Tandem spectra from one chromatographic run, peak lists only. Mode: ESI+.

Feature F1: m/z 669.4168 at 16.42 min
Peak m/z	195.1436	447.1543	485.2193	539.4354	607.8798	609.3781	611.3644	613.2719	632.7680	637.5930	642.4406	651.4428	652.4025	661.0051
RA	9.4	13.3	10.7	13.5	13.1	36.6	100.0	91.5	24.4	12.3	20.7	76.9	23.3	9.6

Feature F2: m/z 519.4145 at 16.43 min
Peak m/z	255.1220	264.2558	359.1014	375.3810	431.3211	434.0776	435.0835	459.2512	461.1530	484.3758	489.1565	501.4417	502.4055	510.3828
RA	9.4	6.0	5.9	5.7	5.7	5.7	7.8	19.8	11.1	10.0	7.5	100.0	13.1	5.7

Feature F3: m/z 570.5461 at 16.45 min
Peak m/z	121.0507	123.0099	135.0354	137.1016	149.1035	225.1739	254.2678	272.2711	299.2966	328.4017	371.2923	496.4427	552.3328	553.4319
RA	5.4	6.7	14.2	5.4	8.5	52.9	24.7	100.0	4.7	12.9	13.2	12.2	7.5	32.2

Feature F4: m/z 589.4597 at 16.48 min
Peak m/z	241.1121	387.1975	399.2181	459.2339	501.4511	504.1305	515.3589	529.3037	531.3298	553.4050	554.6140	556.6481	570.8257	571.5228
RA	1.3	1.2	1.5	3.4	3.6	1.3	1.6	5.1	100.0	2.2	1.6	1.7	4.3	14.9

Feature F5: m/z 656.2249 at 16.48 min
Peak m/z	236.9957	311.0435	354.9987	371.0171	385.1141	445.0358	459.1492	606.4453	607.0809
RA	18.3	3.3	1.4	2.4	1.2	1.9	1.1	10.2	100.0

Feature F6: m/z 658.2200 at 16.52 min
Peak m/z	163.0603	165.0566	181.0710	237.0793	238.0798	239.0757	311.0981	312.0991	313.0952
RA	6.1	1.2	1.1	100.0	27.9	37.9	4.7	1.8	3.8

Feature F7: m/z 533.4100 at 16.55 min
Peak m/z	111.0106	185.0727	273.0975	274.1176	275.1240	291.0893	292.1208	293.0838	345.1382	346.1446	347.1274	513.7045	514.3608	515.3100
RA	9.9	4.5	16.5	21.1	32.0	10.5	15.2	25.7	28.1	60.7	100.0	6.0	20.5	58.9

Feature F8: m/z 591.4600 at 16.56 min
Peak m/z	278.7926	327.1006	477.3074	491.3505	503.3366	506.7562	529.8852	531.5441	532.4684	533.3513	535.4106	554.7840	573.5737	574.3913
RA	13.1	9.9	8.8	19.7	12.8	13.0	8.6	20.3	24.3	100.0	11.0	10.2	44.0	20.7

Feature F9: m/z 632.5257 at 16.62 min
Peak m/z	102.1275	160.9580	178.9680	243.1631	297.1727	311.1332	329.1458	330.1510	347.1619	351.1840	365.1830	392.1407	401.1664	402.1714
RA	88.9	9.0	4.1	3.5	7.7	4.1	45.6	6.4	2.8	7.6	4.9	4.9	100.0	9.1

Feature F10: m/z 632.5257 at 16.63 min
Peak m/z	306.8945	329.1456	392.1169	393.1453	401.1012	402.2021	531.4411	547.2806	569.3294	572.5767	574.4102	613.5522	614.5239	615.5101
RA	17.0	60.2	44.4	14.4	100.0	16.5	46.2	19.2	15.2	22.1	17.1	20.1	54.6	30.4

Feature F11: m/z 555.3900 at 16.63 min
Peak m/z	263.1980	264.2018	265.2044	313.1805	314.1839	315.1757	555.3962
RA	9.4	5.3	1.5	79.9	100.0	63.3	39.5

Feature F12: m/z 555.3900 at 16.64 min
Peak m/z	263.1335	264.1500	313.1458	314.1422	315.1293	495.0528	499.2119	537.5024	538.3274
RA	1.6	1.6	82.4	100.0	78.8	1.2	1.5	1.0	1.7

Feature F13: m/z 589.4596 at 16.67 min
Peak m/z	255.2097	268.0809	270.1843	364.2939	457.1310	500.4418	501.2748	503.9996	517.4984	529.4600	531.3908	570.7803	571.5456	572.3575
RA	7.3	3.8	10.3	3.5	5.9	3.7	5.3	3.5	4.2	4.6	100.0	10.6	15.3	4.7

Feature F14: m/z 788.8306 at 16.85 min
Peak m/z	125.8609	133.0861	184.0730	250.2529	262.2527	280.2631	304.6864	499.1771	511.6504	546.2570	565.0293	610.5922	728.4536	729.4516
RA	3.6	4.2	16.5	8.2	100.0	10.2	3.8	5.8	3.9	9.4	3.7	4.0	36.1	6.3

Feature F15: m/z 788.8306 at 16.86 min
Peak m/z	262.1496	344.6514	345.4151	346.3855	608.4954	609.5809	610.5656	626.6150	627.5497	703.0146	728.3552	729.2903	770.6240	771.5234
RA	14.4	4.3	100.0	6.3	24.0	5.3	5.0	9.0	5.3	4.4	19.3	10.7	33.3	14.5

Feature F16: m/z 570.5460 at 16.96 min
Peak m/z	123.0391	135.0611	137.1700	149.1381	225.1709	254.2553	272.2874	273.2228	299.2411	371.3259	496.5350	514.4322	552.4998	553.4235
RA	5.4	10.3	5.9	6.9	43.8	24.4	100.0	5.0	4.9	5.4	10.9	4.9	4.6	15.5

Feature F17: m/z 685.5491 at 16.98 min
Peak m/z	255.1150	426.2579	429.0779	430.0948	570.4824	625.5765	642.4752	656.4652	666.2383	667.5381	668.4554
RA	1.0	1.0	1.0	1.5	100.0	2.1	1.3	1.4	1.4	7.9	30.9

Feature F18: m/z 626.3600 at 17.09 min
Peak m/z	102.9845	180.9624	226.9501	254.9443	272.9565	283.2630	300.8344	318.8443	328.8311	339.0753	371.1623	415.8924	516.5313	545.2799
RA	26.5	12.1	100.0	4.2	5.5	7.4	8.3	4.4	4.1	6.4	3.6	3.1	3.1	4.5

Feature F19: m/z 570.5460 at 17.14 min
Peak m/z	123.0489	135.0238	137.1062	148.9706	207.1532	225.0771	254.3000	271.2285	272.2332	299.1601	328.2882	371.1973	496.4434	553.3188
RA	5.1	10.3	5.9	7.1	4.7	47.7	28.0	7.8	100.0	7.4	18.9	8.8	12.4	26.8

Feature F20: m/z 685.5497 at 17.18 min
Peak m/z	379.1729	429.0961	430.0604	431.0266	549.2733	570.4974	600.1952	600.9843	623.5010	625.4982	627.5195	666.8029	667.6950	668.4442
RA	1.3	1.3	1.8	1.3	1.1	100.0	1.8	1.6	1.2	2.3	1.4	4.4	11.5	27.7

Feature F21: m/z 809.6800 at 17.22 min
Peak m/z	184.0300	465.2604	466.3005	622.6143	711.5807	712.5399	724.1295	732.6348	746.4601	749.4328	750.4934	790.8228	791.6926	792.6274
RA	100.0	2.2	4.7	1.8	11.9	2.5	2.4	2.3	2.3	3.0	2.0	1.8	36.6	2.2

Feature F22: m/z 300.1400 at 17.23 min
Peak m/z	109.0775	159.0243	186.0973	188.0047	194.0794	236.9715	240.1924	241.1324	242.0817	254.2385	264.1682	265.1259	282.2834	283.0740
RA	8.1	8.4	10.4	7.3	8.0	8.3	60.1	21.7	9.1	16.2	17.2	7.0	38.7	100.0

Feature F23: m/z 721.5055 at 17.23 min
Peak m/z	96.9491	124.9996	181.0817	184.0731	371.3658	378.3185	460.2105	493.2484	505.7309	549.3126	605.3766	660.3027	661.4396	679.9721
RA	2.0	2.5	2.1	100.0	1.9	2.0	1.8	3.1	2.1	13.4	14.5	1.9	9.9	2.1

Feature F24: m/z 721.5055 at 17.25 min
Peak m/z	183.9806	605.2482	615.8016	636.0581	636.9317	647.3341	658.4530	661.3614	663.3879	665.3610	677.1008	702.6591	703.5538	704.4758
RA	30.4	8.4	8.1	21.4	7.4	11.5	8.0	100.0	11.7	13.5	6.7	13.7	34.7	18.9

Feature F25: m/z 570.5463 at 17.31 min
Peak m/z	134.9453	149.0788	207.2643	225.2018	271.3359	272.2983	273.2754	299.2465	328.3069	371.3073	512.4391	514.5210	552.3934	553.4128
RA	13.6	6.4	7.2	48.0	5.4	100.0	6.3	6.9	16.8	17.1	5.6	5.5	10.6	56.0

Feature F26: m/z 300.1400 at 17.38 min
Peak m/z	137.1242	154.0742	181.0832	212.1979	214.9433	223.2663	239.1602	240.0530	241.0977	254.2157	258.1313	272.2735	282.2047	283.1855
RA	15.3	20.6	10.0	33.3	10.2	8.9	22.4	29.6	30.7	15.0	11.8	19.4	100.0	97.4

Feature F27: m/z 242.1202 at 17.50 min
Peak m/z	80.9730	86.0132	111.1387	142.1693	152.1339	155.1136	166.0072	179.1520	182.0789	182.9597	196.1266	200.1040	200.8920	224.1093
RA	15.6	5.5	6.3	13.6	6.6	8.2	7.7	5.8	100.0	6.7	19.3	22.8	11.2	99.7

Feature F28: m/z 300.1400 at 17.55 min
Peak m/z	81.0668	114.0829	143.8543	168.1608	169.9908	180.1337	195.1052	212.1021	214.9488	240.1521	241.0798	258.2905	282.2798	283.1572
RA	11.6	11.9	7.8	7.0	10.4	7.2	12.1	7.3	5.5	38.6	10.5	5.1	32.2	100.0

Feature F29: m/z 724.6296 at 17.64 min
Peak m/z	184.0150	185.0891	639.0896	639.9995	663.7433	664.5782	665.3713	666.4872	679.8671	688.4857	689.4326	692.7148	706.5826	707.4868
RA	100.0	1.4	4.3	1.3	1.5	1.1	1.6	3.2	1.1	1.3	1.9	2.2	14.5	8.9

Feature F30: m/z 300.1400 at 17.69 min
Peak m/z	112.0133	121.0515	137.9090	139.1593	164.8598	205.1570	211.1986	220.1375	240.0360	241.0773	255.2820	259.0860	282.1964	283.2652
RA	14.1	20.4	9.1	13.0	9.6	10.1	27.1	13.4	49.7	9.4	11.2	10.7	91.6	100.0

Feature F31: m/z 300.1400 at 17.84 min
Peak m/z	100.0787	128.0491	226.2119	235.9426	239.2738	240.1313	240.9690	243.2237	245.0259	257.9300	265.2574	282.1028	283.1528	300.1426
RA	3.8	3.8	5.9	6.1	11.8	13.4	3.7	3.9	14.3	3.9	9.3	10.2	32.6	100.0

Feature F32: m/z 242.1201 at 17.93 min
Peak m/z	130.0475	175.0045	178.1541	181.1362	182.0625	182.9747	186.0678	196.0577	199.0311	200.1063	207.2070	224.0430	225.0714	242.1240
RA	12.2	7.3	10.7	13.1	71.0	11.2	7.3	19.9	11.5	24.5	12.6	100.0	78.6	26.2

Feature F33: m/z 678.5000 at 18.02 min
Peak m/z	95.0852	97.1006	109.1008	121.1012	123.1164	135.1164	184.0733	209.1897	210.1933	253.2504	254.2561	535.4724	536.4750	537.4780
RA	3.4	2.1	4.6	2.4	2.0	2.4	2.2	4.5	3.7	2.0	2.3	11.4	13.7	100.0

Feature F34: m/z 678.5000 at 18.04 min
Peak m/z	535.4619	536.5016	537.4616	661.4150
RA	11.8	15.6	100.0	2.2

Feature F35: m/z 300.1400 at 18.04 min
Peak m/z	99.0152	114.1153	168.2104	170.1216	176.1308	197.2071	223.1781	240.0988	241.0651	242.2530	258.2331	272.2667	282.0998	283.2690
RA	11.1	6.8	26.7	16.8	14.1	8.8	18.6	42.1	25.6	11.2	15.5	18.7	100.0	91.1

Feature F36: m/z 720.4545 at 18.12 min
Peak m/z	167.8845	385.1219	428.1837	429.1431	450.1356	451.1885	494.2048	495.2779	660.6165	677.4265	678.3606	701.7292	702.4921	703.5258
RA	11.3	41.4	12.9	17.2	100.0	21.9	23.4	7.5	7.6	29.2	20.4	11.9	20.5	10.6

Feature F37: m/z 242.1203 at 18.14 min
Peak m/z	111.0233	126.0083	142.0288	170.0261	179.0558	182.1268	183.2287	183.8688	192.0853	196.1087	197.1331	200.0349	224.1231	225.2094
RA	9.5	12.4	20.3	21.6	15.9	89.7	26.3	8.2	9.1	32.2	26.4	45.2	95.3	100.0

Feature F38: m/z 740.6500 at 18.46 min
Peak m/z	183.9749	184.9613	185.9584	710.6802	711.5391	721.6204	722.5518
RA	100.0	24.6	8.0	9.9	1.2	1.4	14.3

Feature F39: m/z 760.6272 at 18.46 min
Peak m/z	146.9817	537.5706	555.5809	577.5621	578.5673	701.5554	702.5632	760.6292
RA	10.5	2.8	2.5	100.0	3.2	48.5	1.4	4.1

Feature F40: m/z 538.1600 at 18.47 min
Peak m/z	147.0656	149.0448	151.0414	221.0842	281.0511	282.0515	283.0483	299.0616	300.0620	301.0590	328.9633	343.0155	346.9739	417.0347
RA	24.9	68.5	20.4	17.4	89.1	40.7	100.0	53.4	25.2	65.3	16.8	20.6	20.6	91.5

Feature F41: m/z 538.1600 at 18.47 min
Peak m/z	281.0663	282.0393	283.0317	298.9849	300.0508	301.0052	504.3892	505.0696	521.0305
RA	7.7	4.6	10.2	2.7	1.2	2.3	3.5	39.9	100.0

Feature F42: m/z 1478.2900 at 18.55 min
Peak m/z	367.1130	720.5391	721.6006	722.6420	738.5334	739.5654	740.5491	752.5658	753.6548	754.5574	921.5959	922.6160	923.5757	1109.1687
RA	1.4	3.0	3.4	2.6	60.7	100.0	56.9	2.5	3.2	3.6	30.6	69.6	46.5	1.5

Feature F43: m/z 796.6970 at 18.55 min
Peak m/z	123.9146	152.1100	163.0889	168.0995	184.0727	303.0257	333.0595	346.1655	454.7177	465.2951	479.2931	621.1598	628.3584	716.3997
RA	18.5	18.4	18.5	17.8	100.0	18.3	18.6	18.7	18.3	18.1	34.8	19.6	19.9	22.8

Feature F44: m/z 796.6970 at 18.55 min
Peak m/z	463.3442	538.3798	558.2664	613.5085	720.4866	737.4697	738.6074	754.6436	760.6763	761.6118	766.4767	776.7919	778.6469	779.5093
RA	21.1	31.3	32.6	57.3	21.2	49.0	100.0	33.0	24.6	18.0	85.6	25.5	33.4	18.2

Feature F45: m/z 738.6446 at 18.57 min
Peak m/z	184.0482	185.0076	720.7125	721.6443
RA	100.0	14.7	1.7	13.6

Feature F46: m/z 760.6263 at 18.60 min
Peak m/z	146.9816	184.0730	537.5699	555.5809	576.5545	577.5618	701.5549	760.6289
RA	10.1	1.4	2.4	2.4	1.6	100.0	48.3	4.1

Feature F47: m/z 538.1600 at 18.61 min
Peak m/z	264.2848	281.0156	282.0095	283.0089	299.0059	300.9918	505.0248	519.2531	521.0128
RA	1.3	8.9	4.0	9.9	1.9	2.6	42.1	1.3	100.0

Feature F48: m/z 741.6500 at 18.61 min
Peak m/z	124.9996	184.0731	185.0768	186.0775	187.0813
RA	3.7	100.0	37.2	29.8	3.1

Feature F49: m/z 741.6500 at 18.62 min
Peak m/z	183.9894	184.9865	185.9789	187.0951	711.3663	721.5732	723.5367
RA	100.0	42.5	28.7	3.8	2.1	1.3	25.2

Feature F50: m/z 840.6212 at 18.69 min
Peak m/z	146.9817	227.2003	285.0190	479.2904	480.2878	538.5729	550.4934	556.5828	572.4736	577.5222	688.5123	696.4624	718.5309	781.5278
RA	61.4	30.1	41.4	80.5	50.5	100.0	26.0	57.3	67.3	30.0	57.1	32.1	81.0	94.0

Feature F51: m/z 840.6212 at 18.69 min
Peak m/z	556.6794	655.5705	688.4728	718.6104	719.7256	755.5062	780.3731	781.4633	782.5293	804.6076	805.6216	808.8461	822.5076	831.0821
RA	8.6	24.4	8.9	12.0	5.9	94.0	17.0	85.1	100.0	21.6	10.3	20.3	21.0	10.2

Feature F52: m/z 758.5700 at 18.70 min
Peak m/z	184.0350	480.4850	494.4008	537.6995	538.7025	555.6752	556.5735	557.6227	698.3099	699.5236	728.3378	729.1981	740.6422
RA	100.0	7.2	1.5	1.8	1.6	11.6	6.2	1.8	2.8	9.4	78.3	26.2	1.3

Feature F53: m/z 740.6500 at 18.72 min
Peak m/z	124.9995	184.0730	185.0767	186.0774
RA	3.5	100.0	25.0	10.4

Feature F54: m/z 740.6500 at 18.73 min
Peak m/z	184.0234	185.0164	186.0395	680.4474	681.5212	710.7368	721.9626	722.6164	723.6002
RA	100.0	29.2	11.1	1.0	1.3	2.6	1.2	18.7	1.4

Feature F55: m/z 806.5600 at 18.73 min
Peak m/z	146.9816	147.9850	148.9858	184.0730	313.2734	314.2769	490.2401	600.5062	601.5095	621.4850	622.4878	623.4908	746.4803	747.4846
RA	82.5	5.9	3.6	8.0	7.9	8.0	5.1	16.5	12.8	18.9	100.0	82.7	11.2	13.2

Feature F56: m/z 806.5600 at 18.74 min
Peak m/z	621.4641	622.4567	623.4298	745.6518	746.4724	747.3357
RA	3.4	17.0	10.3	12.3	100.0	58.9

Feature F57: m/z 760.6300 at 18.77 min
Peak m/z	146.9816	184.0730	185.0767	186.0776	537.5701	555.5800	576.5573	577.5615	701.5547	760.6284
RA	10.8	27.1	6.1	2.1	3.3	2.2	1.4	100.0	38.2	2.4

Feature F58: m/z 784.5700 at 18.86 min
Peak m/z	184.0146	185.0468	186.0400	496.4302	497.4219	656.6093	723.9828	724.6622	725.6092	742.4418	754.3250	765.6614	766.5428	767.5251
RA	100.0	24.2	7.7	1.2	1.5	1.2	1.9	3.9	2.8	1.2	1.4	2.3	5.3	2.6

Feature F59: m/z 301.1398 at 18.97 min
Peak m/z	111.0676	159.1062	165.2016	172.7850	189.0468	199.1852	240.2472	241.2076	242.1059	245.1784	273.2532	280.9174	283.2195	301.1443
RA	2.3	2.5	1.6	1.8	2.5	1.6	64.7	2.3	1.7	3.8	2.7	1.8	8.5	100.0

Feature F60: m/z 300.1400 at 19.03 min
Peak m/z	83.0502	161.1587	202.7678	223.1833	224.9487	226.0465	229.0865	240.1513	240.9960	258.1487	258.9960	273.3343	282.2264	283.2175
RA	5.1	11.1	5.4	7.9	14.6	7.4	10.9	51.8	19.0	5.0	8.1	14.0	48.4	100.0

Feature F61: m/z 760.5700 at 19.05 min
Peak m/z	124.9996	146.9817	184.0731	185.0767	186.0774	577.5618	701.5549
RA	3.2	1.3	100.0	25.0	9.0	12.2	5.7

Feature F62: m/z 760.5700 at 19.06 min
Peak m/z	184.0221	185.0040	186.0278	497.3179	577.5477	700.4080	701.5300
RA	100.0	30.0	9.9	1.2	2.7	2.6	84.5

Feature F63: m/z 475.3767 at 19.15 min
Peak m/z	99.1067	113.0399	148.9558	155.0661	301.2881	303.0646	321.1449	338.8883	363.1761	415.1434	417.3472	419.2067	439.3423	457.1910
RA	7.3	4.1	100.0	24.1	2.0	65.1	62.5	2.2	1.9	1.6	1.3	15.7	1.4	4.4

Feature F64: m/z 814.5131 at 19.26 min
Peak m/z	385.2146	508.2233	524.6485	526.1812	641.3840	673.3818	754.2740	755.3925	764.3576	775.5063	781.1199	782.3716	796.4672	797.5363
RA	30.5	2.0	1.3	62.8	2.3	19.2	1.7	1.7	1.7	2.1	3.2	100.0	4.4	2.4

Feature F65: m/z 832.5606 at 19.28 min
Peak m/z	183.9791	355.0111	526.2942	543.3655	544.2677	649.5211	772.6830	773.4398	774.5259	775.5288	776.5840	800.4320	815.6074	832.5668
RA	24.3	1.7	7.5	1.8	100.0	1.5	2.0	5.6	2.3	3.4	1.3	54.0	1.8	3.2

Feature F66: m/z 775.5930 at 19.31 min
Peak m/z	95.0853	146.9818	225.2213	272.2964	427.2223	474.2972	511.3881	570.5477	571.5505	592.5291	593.5327	716.5217	717.5272	775.5958
RA	1.3	100.0	2.2	2.8	2.3	5.6	1.4	48.6	10.5	67.3	16.0	20.5	4.9	7.5

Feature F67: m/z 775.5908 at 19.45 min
Peak m/z	95.0849	146.9816	225.2212	272.2963	427.2219	464.3112	474.2966	511.3881	569.5424	570.5469	591.5226	592.5282	716.5208	775.5939
RA	1.4	100.0	1.8	2.8	1.9	1.4	5.8	1.7	1.8	54.9	2.4	78.3	22.6	8.1

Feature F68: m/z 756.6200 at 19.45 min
Peak m/z	124.9997	184.0731	185.0767	186.0775	187.0810
RA	3.8	100.0	36.6	27.2	2.8

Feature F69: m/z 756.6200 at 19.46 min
Peak m/z	183.9941	185.0192	186.0111	186.9902
RA	100.0	40.6	30.2	3.4

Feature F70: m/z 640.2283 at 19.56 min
Peak m/z	206.9633	222.9444	236.9640	311.0039	354.9787	369.0918	370.9694	385.0031	445.0581	459.0139	519.1488	533.0976
RA	3.3	1.4	100.0	16.4	3.1	2.1	13.6	6.0	2.2	4.8	1.7	2.3

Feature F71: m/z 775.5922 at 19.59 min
Peak m/z	95.0853	146.9816	225.2210	272.2963	427.2216	464.3127	474.2968	511.3885	569.5432	570.5470	591.5221	592.5284	716.5209	775.5944
RA	1.2	100.0	2.1	2.8	1.7	1.2	5.5	1.5	1.6	50.7	2.5	73.9	22.0	7.5

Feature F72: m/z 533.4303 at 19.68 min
Peak m/z	345.1772	347.1711	401.2339	403.1689	473.2384	474.3286	475.2751	497.4327	498.2499	503.6615	515.4050	516.3563	517.3380	524.8809
RA	7.4	10.8	6.9	12.3	31.8	33.6	12.3	10.7	9.6	9.8	100.0	22.6	7.1	14.3

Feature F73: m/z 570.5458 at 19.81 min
Peak m/z	121.1048	123.0421	135.0357	137.1138	149.1228	207.2011	225.1561	254.2823	272.2755	273.3172	328.3102	496.5457	514.4911	553.5065
RA	4.2	5.1	8.9	4.9	6.5	5.9	44.5	21.7	100.0	4.4	18.2	14.3	5.5	8.2

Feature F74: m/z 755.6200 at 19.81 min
Peak m/z	124.9996	167.9796	184.0731	185.0768	185.9899	186.0775	401.2074	448.2816	466.2296	513.3051	712.4890
RA	3.1	2.8	100.0	23.6	1.7	9.0	1.1	3.1	1.2	2.9	1.4

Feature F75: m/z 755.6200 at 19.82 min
Peak m/z	183.9848	185.0008	186.0008	401.1235	448.2009	466.1902	491.2461	513.2507	712.4397
RA	100.0	22.2	7.2	1.6	2.7	2.6	1.4	10.1	4.1

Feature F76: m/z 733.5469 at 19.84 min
Peak m/z	120.9661	145.9978	164.0083	184.0733	225.2211	272.2965	401.2063	419.2167	448.2820	570.5474	592.5287	610.5402	690.5058	733.5505
RA	49.4	4.8	96.5	1.6	2.7	4.0	4.3	3.5	9.6	100.0	99.8	4.1	25.3	6.8

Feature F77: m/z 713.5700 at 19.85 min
Peak m/z	570.5571	571.6022	572.4853
RA	10.8	15.3	100.0

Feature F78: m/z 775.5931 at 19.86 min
Peak m/z	146.9817	184.0736	225.2212	272.2964	427.2216	464.3153	474.2972	569.5413	570.5472	591.5241	592.5285	716.5212	775.5959
RA	100.0	2.1	2.2	2.6	1.8	1.1	5.9	1.5	55.0	2.2	87.8	31.0	12.5

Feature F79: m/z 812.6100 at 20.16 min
Peak m/z	184.0043	184.9955	186.0657	478.3677	555.3806	556.3153	650.6185	670.9279	749.4821	756.6574	763.3130	769.4847	793.8495	794.6924
RA	100.0	22.1	4.1	1.7	1.6	1.4	7.1	1.9	2.5	1.2	1.2	1.2	1.9	3.3

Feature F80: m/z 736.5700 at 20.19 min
Peak m/z	124.9997	184.0731	185.0767	186.0775
RA	3.9	100.0	25.7	11.4

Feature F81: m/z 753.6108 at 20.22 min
Peak m/z	184.0043	184.8778	478.3198	479.3549	482.2868	511.3944	551.5051	625.5490	694.4882
RA	100.0	1.5	19.6	2.7	1.4	1.1	2.0	23.0	8.7

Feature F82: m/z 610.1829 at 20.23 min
Peak m/z	147.0657	149.0449	221.0844	239.0951	266.9989	281.0512	285.0097	299.0617	326.9657	344.9770	355.0699	400.9844	415.0370	418.9952
RA	4.9	14.8	32.6	8.7	11.6	21.6	20.9	12.8	2.7	3.5	100.0	15.7	10.4	4.2

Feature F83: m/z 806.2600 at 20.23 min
Peak m/z	146.9814	163.0606	184.0736	207.0684	221.0843	223.0640	237.0792	238.0795	239.0757	311.0977	312.0990	313.0952	478.3313	623.4999
RA	2.2	3.5	2.4	1.9	1.0	3.3	100.0	26.8	25.7	5.0	2.2	2.1	1.3	2.7

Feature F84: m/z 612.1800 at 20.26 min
Peak m/z	149.0447	221.0842	223.0804	266.9987	281.0511	283.0481	285.0095	287.0069	299.0617	355.0697	356.0702	357.0673	402.9820	417.0348
RA	26.4	44.0	16.6	16.2	23.8	17.3	25.2	20.2	13.4	64.6	41.0	100.0	22.2	12.7

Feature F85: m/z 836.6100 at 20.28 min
Peak m/z	184.0125	185.0100	185.9840	478.2898	479.2896	554.3032	579.2454	580.2115	754.6611	773.4749	776.4699	777.4426	798.5244	804.5286
RA	100.0	14.3	6.0	26.2	28.4	2.7	18.1	35.0	8.4	3.8	6.2	3.5	2.5	2.7

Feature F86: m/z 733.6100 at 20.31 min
Peak m/z	124.9997	184.0730	185.0768	186.0775
RA	2.5	100.0	24.4	10.3

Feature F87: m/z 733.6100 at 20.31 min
Peak m/z	184.0773	185.1924	186.0521	673.5486	715.6008	723.8710
RA	100.0	19.3	10.1	1.2	16.3	1.6

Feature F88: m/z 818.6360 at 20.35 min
Peak m/z	478.4331	504.3732	677.3423	750.8875	753.6468	758.6352	759.5510	760.5768	782.6656	783.7032	786.3300	798.5902	800.6047	801.6175
RA	16.0	8.3	6.1	8.8	23.6	16.0	27.0	100.0	10.9	5.7	15.6	9.7	11.4	7.0

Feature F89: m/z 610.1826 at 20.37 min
Peak m/z	147.0656	149.0448	221.0843	239.0951	266.9989	281.0511	285.0096	299.0615	326.9655	344.9765	355.0699	400.9843	415.0366	418.9950
RA	5.1	15.0	31.8	8.4	11.7	19.4	20.3	12.5	2.9	3.1	100.0	14.9	10.6	3.3

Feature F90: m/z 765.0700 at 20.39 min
Peak m/z	184.0731	185.0768	186.0775	187.0811	476.8125	478.3287	504.3446	530.5289	548.5396	577.5189	623.9401	636.9490	710.4800	765.0683
RA	100.0	43.5	48.2	10.5	5.0	13.4	17.9	5.3	5.7	11.0	4.8	9.2	6.4	13.3

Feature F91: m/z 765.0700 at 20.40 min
Peak m/z	184.0057	185.0279	186.0322	187.0271	476.9470	478.3003	504.3149	505.4166	548.5218	577.4928	578.5956	624.0689	637.1099	735.7336
RA	33.8	15.7	18.3	5.6	17.4	32.2	30.5	5.5	7.3	29.1	7.6	38.2	100.0	44.1

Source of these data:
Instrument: LTQ Velos ETD
Study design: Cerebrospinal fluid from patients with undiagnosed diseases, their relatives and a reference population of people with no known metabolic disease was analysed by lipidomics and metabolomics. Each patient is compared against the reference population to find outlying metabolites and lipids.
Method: LC-MS/MS lipidomics, positive mode
Run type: pooled QC
Title: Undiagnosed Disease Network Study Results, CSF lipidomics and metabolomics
